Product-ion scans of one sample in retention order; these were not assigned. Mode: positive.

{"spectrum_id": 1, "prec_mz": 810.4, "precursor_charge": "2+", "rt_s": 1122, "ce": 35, "mz": [736.7,680.1,1164.6,788.2,737.5,722.6,1165.6,681.1,666.7,793.6,665.9,1221.6,1065.5,727.7], "intensity": [100,66,21,19,17,16,14,14,12,12,10,10,10,6]}

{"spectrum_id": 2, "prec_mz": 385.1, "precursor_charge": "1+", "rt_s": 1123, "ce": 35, "mz": [193.1], "intensity": [100]}

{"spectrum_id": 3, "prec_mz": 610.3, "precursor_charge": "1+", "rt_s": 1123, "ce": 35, "mz": [397.3,448.3,398.3,577.3,449.3,195.1,436.1,365.3,236.2,368.4,578.3,450.4,366.4,399.3], "intensity": [100,92,26,25,21,13,12,12,8,8,7,5,4,3]}

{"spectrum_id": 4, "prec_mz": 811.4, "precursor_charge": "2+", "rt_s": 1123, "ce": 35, "mz": [680.1,737.1,736.4,1164.6,666.1,722.6,788.5,738.2,681.1,1165.6,1221.6,787.9,1065.5,723.5], "intensity": [100,95,92,30,21,20,19,16,15,15,13,13,11,10]}

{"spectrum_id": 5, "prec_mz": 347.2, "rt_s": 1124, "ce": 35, "mz": [329.2,312.2,330.2,311.2,215.2,260.3,115.2,286.2,313.3,259.1,216.2,331.2,189.1,284.3], "intensity": [100,43,38,34,33,20,10,9,8,5,5,4,4,4]}

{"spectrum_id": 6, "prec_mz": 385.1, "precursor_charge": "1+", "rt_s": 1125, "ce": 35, "mz": [193.1], "intensity": [100]}

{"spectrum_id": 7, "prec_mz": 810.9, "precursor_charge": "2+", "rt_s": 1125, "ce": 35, "mz": [736.7,680.1,737.6,666.1,1164.6,722.7,788.6,1165.6,787.9,681.0,793.3,1065.5,1221.6,1222.7], "intensity": [100,65,25,24,22,15,13,13,12,11,10,9,9,7]}

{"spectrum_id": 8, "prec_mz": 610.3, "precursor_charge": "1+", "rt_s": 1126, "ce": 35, "mz": [397.3,448.3,398.3,577.3,449.3,195.1,368.3,365.2,436.3,236.2,578.3,366.2,450.3,399.4], "intensity": [100,94,25,23,21,16,12,11,11,8,7,5,4,3]}

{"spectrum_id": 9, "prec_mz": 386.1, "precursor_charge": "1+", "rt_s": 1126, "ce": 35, "mz": [193.0,194.1], "intensity": [100,10]}

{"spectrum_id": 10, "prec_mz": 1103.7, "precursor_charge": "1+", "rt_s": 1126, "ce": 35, "mz": [665.4,666.4,1043.4,1083.6,1044.5,647.3,485.3,486.4,607.4,892.5,1084.6,667.5,339.2,632.4], "intensity": [100,36,34,22,19,18,15,13,11,10,9,9,8,8]}

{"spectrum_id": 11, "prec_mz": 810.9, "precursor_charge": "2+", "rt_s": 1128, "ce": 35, "mz": [680.1,736.5,737.1,1164.6,722.6,666.2,788.1,1165.6,681.1,1065.6,1221.5,727.6,1222.7,1066.6], "intensity": [100,92,75,31,26,21,20,17,16,13,13,11,9,8]}

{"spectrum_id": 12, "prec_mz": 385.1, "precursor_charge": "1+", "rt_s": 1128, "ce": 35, "mz": [193.1], "intensity": [100]}

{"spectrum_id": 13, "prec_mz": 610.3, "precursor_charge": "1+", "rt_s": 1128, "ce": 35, "mz": [397.3,448.2,449.3,398.3,577.4,195.1,436.3,365.2,578.3,236.2,368.3,399.4,450.3,174.3], "intensity": [100,96,25,22,21,17,14,12,8,8,7,4,3,3]}

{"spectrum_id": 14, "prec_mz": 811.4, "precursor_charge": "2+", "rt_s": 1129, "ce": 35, "mz": [737.1,736.4,680.6,679.8,1164.6,788.1,722.7,1165.6,666.6,1221.7,1065.5,665.9,738.0,727.7], "intensity": [100,89,61,57,33,26,25,18,16,15,14,13,10,9]}

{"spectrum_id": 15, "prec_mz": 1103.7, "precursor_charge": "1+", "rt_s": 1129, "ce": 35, "mz": [665.3,666.3,1043.5,1083.7,1044.5,647.4,892.5,485.4,1084.7,667.3,607.4,648.5,1045.5,339.3], "intensity": [100,36,30,25,20,15,14,14,11,9,8,8,7,7]}

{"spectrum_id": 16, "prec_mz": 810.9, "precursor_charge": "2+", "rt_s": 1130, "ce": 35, "mz": [736.6,679.8,680.6,1164.6,788.1,666.1,722.6,737.6,1165.6,1065.5,1221.6,727.7,994.6,793.6], "intensity": [100,40,27,20,20,19,18,18,13,10,8,7,7,7]}

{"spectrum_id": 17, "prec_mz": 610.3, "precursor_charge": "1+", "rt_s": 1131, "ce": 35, "mz": [397.2,448.3,449.3,398.3,577.3,195.1,365.2,436.2,368.2,236.2,578.3,366.3,399.2,224.0], "intensity": [100,97,24,24,22,16,12,12,10,8,8,5,4,3]}

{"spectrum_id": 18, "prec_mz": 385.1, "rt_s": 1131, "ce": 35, "mz": [193.1], "intensity": [100]}

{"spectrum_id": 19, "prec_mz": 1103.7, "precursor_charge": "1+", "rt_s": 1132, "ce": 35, "mz": [665.3,666.4,1043.5,1083.7,647.3,1044.5,485.4,1084.7,486.3,648.4,892.5,667.4,339.4,632.3], "intensity": [100,37,33,23,22,16,15,14,11,11,10,10,9,9]}

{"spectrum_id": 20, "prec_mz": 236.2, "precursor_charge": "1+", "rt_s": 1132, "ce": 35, "mz": [86.0,87.1], "intensity": [100,6]}

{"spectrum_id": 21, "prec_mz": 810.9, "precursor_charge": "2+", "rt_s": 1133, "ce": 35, "mz": [736.6,680.1,737.6,1164.6,681.1,788.2,722.4,1065.6,1165.6,665.9,666.6,1221.6,1222.6,723.2], "intensity": [100,67,25,21,15,13,12,12,12,11,10,10,8,7]}

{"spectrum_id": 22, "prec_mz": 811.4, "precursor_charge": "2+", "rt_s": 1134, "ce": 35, "mz": [736.6,680.0,737.6,788.1,666.1,1164.6,722.7,681.1,1165.6,1221.6,793.2,1065.5,794.2,1222.6], "intensity": [100,55,20,18,18,17,16,12,11,9,9,8,7,6]}

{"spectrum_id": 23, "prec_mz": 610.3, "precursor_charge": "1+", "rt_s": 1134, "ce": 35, "mz": [397.2,448.3,398.3,577.4,449.3,195.1,436.2,365.2,368.3,578.3,236.3,366.4,395.3,450.3], "intensity": [100,99,26,25,21,16,14,14,10,8,7,6,4,4]}

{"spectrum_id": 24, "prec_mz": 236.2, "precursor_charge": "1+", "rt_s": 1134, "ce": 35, "mz": [86.1,87.1], "intensity": [100,6]}

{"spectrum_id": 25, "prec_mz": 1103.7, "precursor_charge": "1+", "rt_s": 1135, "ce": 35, "mz": [665.3,666.4,1044.5,1043.4,647.4,892.3,1084.7,485.3,1083.6,607.4,486.3,667.6,504.3,648.4], "intensity": [100,34,23,22,22,15,15,14,14,10,10,7,7,6]}

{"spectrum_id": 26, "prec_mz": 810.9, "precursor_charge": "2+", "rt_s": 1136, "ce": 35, "mz": [736.4,680.1,737.1,1164.6,666.1,722.6,681.1,787.9,1165.6,1065.5,788.7,793.6,1221.7,1222.6], "intensity": [100,98,86,30,26,26,20,18,18,16,14,12,11,9]}

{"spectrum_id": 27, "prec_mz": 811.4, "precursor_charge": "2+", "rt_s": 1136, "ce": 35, "mz": [736.7,680.1,737.6,788.2,1164.6,1165.7,681.0,1221.6,666.8,665.9,722.5,1065.5,793.2,727.7], "intensity": [100,53,22,19,17,13,12,12,12,11,9,8,7,7]}

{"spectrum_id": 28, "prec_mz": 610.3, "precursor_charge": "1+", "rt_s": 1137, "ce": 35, "mz": [448.3,397.3,398.3,577.4,449.3,195.2,365.2,436.1,368.3,236.2,578.4,399.3,366.4,224.3], "intensity": [100,98,27,26,25,16,14,14,10,8,8,5,4,3]}

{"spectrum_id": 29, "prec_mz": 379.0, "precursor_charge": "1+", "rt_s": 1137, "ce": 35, "mz": [310.0,312.0,311.0], "intensity": [100,27,12]}

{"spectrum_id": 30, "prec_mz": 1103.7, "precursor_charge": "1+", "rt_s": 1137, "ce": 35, "mz": [665.3,666.3,1043.5,1083.6,647.4,1044.6,892.4,667.3,1084.7,486.3,648.3,485.5,607.3,893.4], "intensity": [100,54,38,27,21,20,19,16,14,14,14,11,9,7]}

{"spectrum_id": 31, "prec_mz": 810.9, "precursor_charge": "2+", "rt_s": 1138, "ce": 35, "mz": [737.1,680.1,736.4,666.1,1164.6,788.2,722.6,1165.5,1065.5,1221.6,793.2,681.0,727.8,1222.6], "intensity": [100,98,89,30,29,26,26,21,14,14,12,11,10,9]}

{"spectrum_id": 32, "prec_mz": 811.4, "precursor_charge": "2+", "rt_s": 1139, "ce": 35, "mz": [736.7,680.7,679.9,737.6,1164.6,722.7,788.1,666.1,1165.6,793.7,1065.5,788.8,1221.6,727.7], "intensity": [100,38,27,20,19,18,14,13,10,10,7,5,5,5]}

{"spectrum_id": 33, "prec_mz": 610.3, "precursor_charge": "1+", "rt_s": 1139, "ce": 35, "mz": [397.3,448.2,449.3,398.3,577.3,436.1,195.0,365.4,368.3,236.2,396.6,578.3,399.3,450.5], "intensity": [100,97,27,27,27,17,16,12,11,9,8,7,4,4]}

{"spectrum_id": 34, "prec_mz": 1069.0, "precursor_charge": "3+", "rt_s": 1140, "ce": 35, "mz": [1048.8,1051.7,1046.1,1045.4,1503.1,1040.4,1493.8,1034.5,1046.8,1039.6,1016.7,1010.8,1485.2,1502.0], "intensity": [100,84,80,66,64,64,61,56,47,46,44,41,36,36]}

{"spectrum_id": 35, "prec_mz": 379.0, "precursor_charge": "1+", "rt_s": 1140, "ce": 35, "mz": [310.0,312.1,311.1], "intensity": [100,29,14]}

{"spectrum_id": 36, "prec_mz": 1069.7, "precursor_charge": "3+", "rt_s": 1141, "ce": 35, "mz": [1046.1,1048.7,1034.1,1494.6,1040.3,1051.7,1017.0,1010.6,1042.7,1503.3,1502.2,1025.7,1049.6,1039.5], "intensity": [100,79,58,51,51,51,41,38,38,35,32,31,31,30]}

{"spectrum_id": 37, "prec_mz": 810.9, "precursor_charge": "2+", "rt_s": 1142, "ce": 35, "mz": [736.7,680.1,737.6,666.1,1164.6,681.0,788.2,722.6,1165.7,1221.5,793.3,1222.7,1065.6,794.0], "intensity": [100,60,20,19,17,15,15,14,11,10,9,7,7,5]}

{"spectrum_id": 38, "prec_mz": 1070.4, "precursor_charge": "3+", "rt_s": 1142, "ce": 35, "mz": [1051.9,1494.6,1046.5,1048.4,1040.1,1045.7,1034.3,1502.7,1020.1,1501.9,1010.6,1047.3,989.1,1042.7], "intensity": [100,72,67,65,60,59,45,44,43,39,37,35,30,29]}

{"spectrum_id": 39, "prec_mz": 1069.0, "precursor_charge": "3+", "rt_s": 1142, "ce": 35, "mz": [1046.6,1048.1,1045.8,1502.7,1010.8,1493.3,1043.1,1503.5,1494.0,1484.4,1039.7,1025.9,1033.9,1494.7], "intensity": [100,78,68,54,46,44,43,36,36,34,33,31,31,30]}

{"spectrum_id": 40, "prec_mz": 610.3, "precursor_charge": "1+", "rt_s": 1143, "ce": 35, "mz": [397.3,448.3,577.3,398.3,449.4,195.2,368.3,365.3,436.3,236.2,578.5,413.3,592.5,399.2], "intensity": [100,90,24,21,19,16,14,14,10,10,7,6,5,5]}

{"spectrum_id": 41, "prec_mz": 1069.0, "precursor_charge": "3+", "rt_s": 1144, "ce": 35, "mz": [1046.4,1048.5,1045.6,1494.1,1503.4,1040.2,1043.1,1493.2,1011.1,1051.4,1033.6,1034.4,1029.6,1494.9], "intensity": [100,89,71,59,45,44,39,33,32,31,29,26,26,25]}

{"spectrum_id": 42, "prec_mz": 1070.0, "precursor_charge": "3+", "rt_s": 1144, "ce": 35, "mz": [1046.0,1039.8,1048.6,1016.6,1011.2,1494.0,1051.3,1042.5,1479.2,1043.7,1047.1,1022.5,1049.6,981.1], "intensity": [100,79,78,71,64,64,64,54,53,53,52,50,47,40]}

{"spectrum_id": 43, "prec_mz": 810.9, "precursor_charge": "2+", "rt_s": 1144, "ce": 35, "mz": [736.6,680.1,1164.5,722.7,737.6,788.1,666.6,681.0,1165.6,1221.6,665.9,793.3,1065.6,1222.5], "intensity": [100,60,23,21,18,16,14,13,12,10,8,7,7,6]}

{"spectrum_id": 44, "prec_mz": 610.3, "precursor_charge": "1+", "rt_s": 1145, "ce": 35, "mz": [448.2,397.3,577.4,398.4,449.3,195.1,436.2,368.3,365.3,236.1,578.4,366.4,450.3,413.2], "intensity": [100,97,25,22,22,16,13,12,11,9,8,4,4,4]}

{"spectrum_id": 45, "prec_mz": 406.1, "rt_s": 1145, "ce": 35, "mz": [388.1,268.2,389.2,375.2,250.1,370.1,121.1], "intensity": [100,20,18,12,7,4,3]}

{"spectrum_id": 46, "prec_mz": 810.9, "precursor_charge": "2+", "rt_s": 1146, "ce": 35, "mz": [736.7,680.1,788.1,1164.6,722.6,737.6,666.1,1165.6,1221.6,681.1,793.3,1065.6,1222.6,727.7], "intensity": [100,53,22,19,16,15,14,11,11,11,8,7,6,5]}

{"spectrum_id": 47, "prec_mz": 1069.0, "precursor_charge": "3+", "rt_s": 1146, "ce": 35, "mz": [1046.1,1051.7,1017.4,1033.8,1039.7,1049.2,1493.7,1502.9,1494.5,1040.7,1052.4,1011.1,1042.7,1315.2], "intensity": [100,70,66,56,56,53,47,44,36,35,35,35,34,31]}

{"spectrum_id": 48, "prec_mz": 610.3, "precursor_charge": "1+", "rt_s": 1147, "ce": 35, "mz": [397.3,448.2,577.3,398.3,449.3,368.3,365.3,195.2,436.3,578.4,236.3,366.3,450.4,592.3], "intensity": [100,87,25,25,23,13,13,11,11,10,7,5,5,4]}

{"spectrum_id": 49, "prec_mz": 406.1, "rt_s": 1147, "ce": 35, "mz": [388.1,375.1,389.1,268.2,376.2,370.2,250.1,121.1,124.0], "intensity": [100,38,22,17,8,6,6,4,4]}

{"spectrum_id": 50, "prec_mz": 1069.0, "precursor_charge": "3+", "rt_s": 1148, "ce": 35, "mz": [1046.1,1051.6,1033.9,1504.0,1480.0,1493.8,1020.5,1010.5,1001.9,1559.2,1016.7,950.4,1005.9,1502.8], "intensity": [100,72,69,50,46,45,44,43,38,37,37,34,29,29]}

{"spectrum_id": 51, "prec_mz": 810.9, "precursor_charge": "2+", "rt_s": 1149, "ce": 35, "mz": [680.1,736.5,737.1,1164.6,666.2,722.6,788.1,681.0,1165.6,1065.6,793.6,738.1,723.6,1066.6], "intensity": [100,92,74,35,31,26,25,23,20,14,13,11,9,9]}

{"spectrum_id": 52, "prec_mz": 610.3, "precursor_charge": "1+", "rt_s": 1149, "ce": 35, "mz": [397.2,448.3,449.3,577.4,398.3,436.2,195.2,365.3,368.2,578.3,236.3,366.3,450.4,399.4], "intensity": [100,96,24,24,24,13,13,11,11,9,8,5,4,3]}

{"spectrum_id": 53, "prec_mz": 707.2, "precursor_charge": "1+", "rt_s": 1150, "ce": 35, "mz": [515.0,323.2,341.1,514.4,355.2,496.9,516.0,513.2,687.9], "intensity": [100,44,15,12,10,9,7,5,5]}

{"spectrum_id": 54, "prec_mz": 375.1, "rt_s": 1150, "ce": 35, "mz": [308.0,345.1], "intensity": [100,8]}

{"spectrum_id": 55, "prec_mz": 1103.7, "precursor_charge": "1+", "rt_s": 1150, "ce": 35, "mz": [665.4,666.4,1043.4,647.4,1083.5,1044.5,892.3,607.5,486.4,648.6,667.4,1084.7,485.6,834.4], "intensity": [100,37,32,25,22,18,16,12,10,10,10,9,8,7]}

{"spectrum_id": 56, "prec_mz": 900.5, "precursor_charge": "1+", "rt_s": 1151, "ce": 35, "mz": [882.5,883.5,271.2], "intensity": [100,51,3]}

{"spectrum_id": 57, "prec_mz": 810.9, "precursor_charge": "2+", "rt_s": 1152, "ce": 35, "mz": [736.7,680.1,788.2,737.6,1164.6,666.2,722.6,681.1,1165.6,793.2,1221.6,1065.6,1222.6,728.2], "intensity": [100,59,19,19,18,17,14,12,12,10,8,7,6,6]}

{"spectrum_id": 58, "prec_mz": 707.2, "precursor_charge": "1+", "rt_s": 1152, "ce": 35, "mz": [514.9,323.2,355.1,514.3,341.2,496.8,516.0,513.1,469.0], "intensity": [100,43,14,14,12,9,6,5,4]}

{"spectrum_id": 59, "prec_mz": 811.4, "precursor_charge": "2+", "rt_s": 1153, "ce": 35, "mz": [736.4,737.0,679.8,680.6,1164.6,722.7,666.2,788.1,737.6,793.5,1165.6,1221.6,1065.5,1222.7], "intensity": [100,91,62,60,37,30,28,26,24,22,20,15,15,13]}

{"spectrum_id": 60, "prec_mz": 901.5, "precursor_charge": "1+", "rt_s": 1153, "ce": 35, "mz": [882.5,883.5,884.5,412.5], "intensity": [100,53,17,4]}

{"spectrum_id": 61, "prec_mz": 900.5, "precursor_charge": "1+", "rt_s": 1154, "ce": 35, "mz": [882.5,883.5], "intensity": [100,47]}

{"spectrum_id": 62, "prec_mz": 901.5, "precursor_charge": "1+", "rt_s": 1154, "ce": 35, "mz": [882.6,883.6,884.5], "intensity": [100,50,15]}

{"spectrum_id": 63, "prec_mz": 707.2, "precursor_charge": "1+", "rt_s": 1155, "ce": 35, "mz": [514.9,323.2,341.1,355.0,497.0,515.9,324.2], "intensity": [100,40,12,12,6,6,3]}

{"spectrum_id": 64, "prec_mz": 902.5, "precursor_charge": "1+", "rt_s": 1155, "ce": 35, "mz": [882.5,883.5,884.5,885.6], "intensity": [100,52,17,4]}

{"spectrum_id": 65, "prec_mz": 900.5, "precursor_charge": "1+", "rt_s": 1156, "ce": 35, "mz": [882.5,883.5], "intensity": [100,50]}

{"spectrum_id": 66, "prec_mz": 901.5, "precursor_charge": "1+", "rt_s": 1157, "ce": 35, "mz": [882.6,883.5,884.6,412.4], "intensity": [100,48,14,3]}

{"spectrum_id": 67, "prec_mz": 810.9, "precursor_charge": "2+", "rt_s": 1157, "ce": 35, "mz": [736.6,680.5,679.8,1164.6,722.7,788.1,1165.6,737.5,666.7,665.8,1221.6,793.7,1065.6,1066.5], "intensity": [100,35,33,19,18,18,13,12,11,10,9,9,9,6]}

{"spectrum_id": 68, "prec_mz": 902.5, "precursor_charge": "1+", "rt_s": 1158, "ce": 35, "mz": [882.5,883.5,884.5,885.6], "intensity": [100,60,20,4]}

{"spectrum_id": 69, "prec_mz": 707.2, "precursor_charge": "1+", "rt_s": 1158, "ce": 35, "mz": [514.9,323.1,341.2,355.2,497.0,513.2,469.1], "intensity": [100,50,16,12,5,4,4]}

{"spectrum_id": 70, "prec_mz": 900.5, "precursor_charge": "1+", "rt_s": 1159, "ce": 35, "mz": [882.5,883.6], "intensity": [100,44]}

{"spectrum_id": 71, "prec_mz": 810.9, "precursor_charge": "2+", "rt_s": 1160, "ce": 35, "mz": [736.7,680.1,722.7,1164.6,788.1,737.5,681.1,1165.6,666.5,1221.5,665.8,1065.6,793.2,994.6], "intensity": [100,64,20,19,18,18,16,15,15,10,9,9,8,7]}

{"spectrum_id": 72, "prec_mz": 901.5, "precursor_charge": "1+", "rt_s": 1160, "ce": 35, "mz": [882.5,883.5,884.6], "intensity": [100,42,16]}

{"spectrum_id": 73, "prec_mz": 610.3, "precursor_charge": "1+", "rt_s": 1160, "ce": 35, "mz": [397.3,448.3,577.4,398.3,449.3,195.1,436.1,365.2,368.3,578.4,236.3,366.4,450.3,369.3], "intensity": [100,96,26,24,23,16,14,14,9,8,8,5,5,3]}

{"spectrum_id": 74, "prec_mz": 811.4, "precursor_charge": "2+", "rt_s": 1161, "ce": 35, "mz": [736.4,680.1,737.1,722.7,666.3,1164.6,788.1,1165.6,681.1,793.3,1221.7,737.9,994.5,727.8], "intensity": [100,95,80,37,34,34,30,29,21,15,14,12,11,9]}

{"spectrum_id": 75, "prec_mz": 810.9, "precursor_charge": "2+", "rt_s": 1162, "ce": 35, "mz": [736.7,680.1,737.5,1164.6,788.1,722.7,666.6,681.1,1165.6,1065.6,665.8,1221.5,793.2,794.0], "intensity": [100,56,23,21,17,13,11,11,11,9,8,8,7,5]}

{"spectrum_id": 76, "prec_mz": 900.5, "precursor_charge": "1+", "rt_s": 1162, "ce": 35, "mz": [882.5,883.6], "intensity": [100,44]}

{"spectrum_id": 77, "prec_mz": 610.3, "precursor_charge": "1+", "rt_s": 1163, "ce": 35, "mz": [397.2,448.3,449.3,398.3,577.3,195.2,365.3,436.2,368.4,236.2,578.3,366.3,450.3,399.4], "intensity": [100,99,24,23,22,15,15,12,9,8,7,5,4,3]}

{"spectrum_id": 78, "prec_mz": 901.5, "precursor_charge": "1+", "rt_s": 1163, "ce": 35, "mz": [882.5,883.5,884.5], "intensity": [100,39,10]}

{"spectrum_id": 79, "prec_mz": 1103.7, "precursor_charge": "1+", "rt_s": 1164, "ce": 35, "mz": [665.3,1043.4,666.4,1044.4,1083.6,647.3,486.4,485.2,1084.7,892.5,648.4,607.5,667.5,632.3], "intensity": [100,36,34,21,17,16,13,13,12,9,7,6,6,5]}

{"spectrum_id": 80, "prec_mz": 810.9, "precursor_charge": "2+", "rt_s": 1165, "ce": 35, "mz": [736.4,737.1,680.5,679.8,1164.5,722.7,788.1,666.0,1165.6,1065.5,793.6,1221.6,727.7,1222.6], "intensity": [100,97,65,53,30,29,27,20,20,17,14,13,12,11]}

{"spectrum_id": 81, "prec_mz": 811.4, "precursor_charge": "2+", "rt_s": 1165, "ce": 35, "mz": [736.7,680.0,737.6,1164.6,788.2,1165.7,681.1,665.9,723.1,793.1,1065.7,722.3,1221.5,1222.5], "intensity": [100,60,21,17,15,13,13,13,8,8,8,7,7,7]}

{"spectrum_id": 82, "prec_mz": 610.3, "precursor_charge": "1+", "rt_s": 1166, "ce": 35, "mz": [397.3,448.2,449.2,398.3,577.3,195.1,436.2,365.2,368.3,578.4,236.2,366.3,437.3,450.3], "intensity": [100,94,24,22,21,15,14,13,11,9,7,5,5,4]}

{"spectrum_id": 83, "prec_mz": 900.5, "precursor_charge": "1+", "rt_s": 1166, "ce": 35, "mz": [882.5,883.6], "intensity": [100,45]}

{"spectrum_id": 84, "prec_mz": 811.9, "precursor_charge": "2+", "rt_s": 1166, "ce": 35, "mz": [736.6,679.9,680.6,737.5,1164.6,788.2,1165.6,722.6,1221.6,793.1,789.1,1065.6,665.8,666.5], "intensity": [100,38,38,27,21,19,14,13,8,8,8,7,7,7]}

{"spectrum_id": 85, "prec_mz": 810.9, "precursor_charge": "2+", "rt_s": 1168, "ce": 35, "mz": [680.1,736.5,737.1,1164.6,788.1,723.1,681.2,666.6,1065.5,665.8,1165.6,793.2,1221.6,738.1], "intensity": [100,96,67,35,31,24,23,22,20,18,18,16,16,12]}

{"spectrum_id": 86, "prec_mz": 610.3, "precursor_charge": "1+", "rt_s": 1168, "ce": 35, "mz": [448.3,397.3,577.3,449.4,398.3,365.2,195.1,436.3,368.3,578.4,236.2,396.4,380.4], "intensity": [100,95,24,23,22,15,15,14,12,7,7,6,3]}

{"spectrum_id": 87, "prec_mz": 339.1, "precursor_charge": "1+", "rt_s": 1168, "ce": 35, "mz": [147.0,164.1,163.0], "intensity": [100,5,5]}

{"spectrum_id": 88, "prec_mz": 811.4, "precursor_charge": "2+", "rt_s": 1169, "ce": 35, "mz": [736.6,680.5,679.8,737.6,1164.6,788.2,666.1,722.6,1165.6,1065.5,1221.6,793.7,727.7,681.6], "intensity": [100,32,29,20,17,17,15,11,10,8,7,7,7,5]}

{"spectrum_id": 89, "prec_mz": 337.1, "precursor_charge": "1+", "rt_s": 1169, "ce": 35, "mz": [163.0,164.0,181.2], "intensity": [100,5,3]}

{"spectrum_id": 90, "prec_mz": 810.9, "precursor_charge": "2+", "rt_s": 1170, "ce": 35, "mz": [736.7,680.6,679.8,666.2,788.1,1164.6,722.7,737.6,1165.6,1221.6,1065.5,793.7,727.8,1166.5], "intensity": [100,34,30,20,16,14,11,10,10,8,8,7,7,5]}

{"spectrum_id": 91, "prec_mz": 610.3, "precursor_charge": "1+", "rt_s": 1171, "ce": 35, "mz": [397.3,448.3,398.3,449.4,577.3,368.2,195.1,365.3,578.3,436.2,236.1,437.3,369.2], "intensity": [100,90,22,21,21,13,13,12,11,11,7,4,3]}

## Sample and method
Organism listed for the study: Solanum melongena
Acquired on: LTQ-FT (Thermo Fisher Scientific)
Run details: organism: Solanum melongena; cultivar: Senryounigou; tissue: flesh of fruit
Project: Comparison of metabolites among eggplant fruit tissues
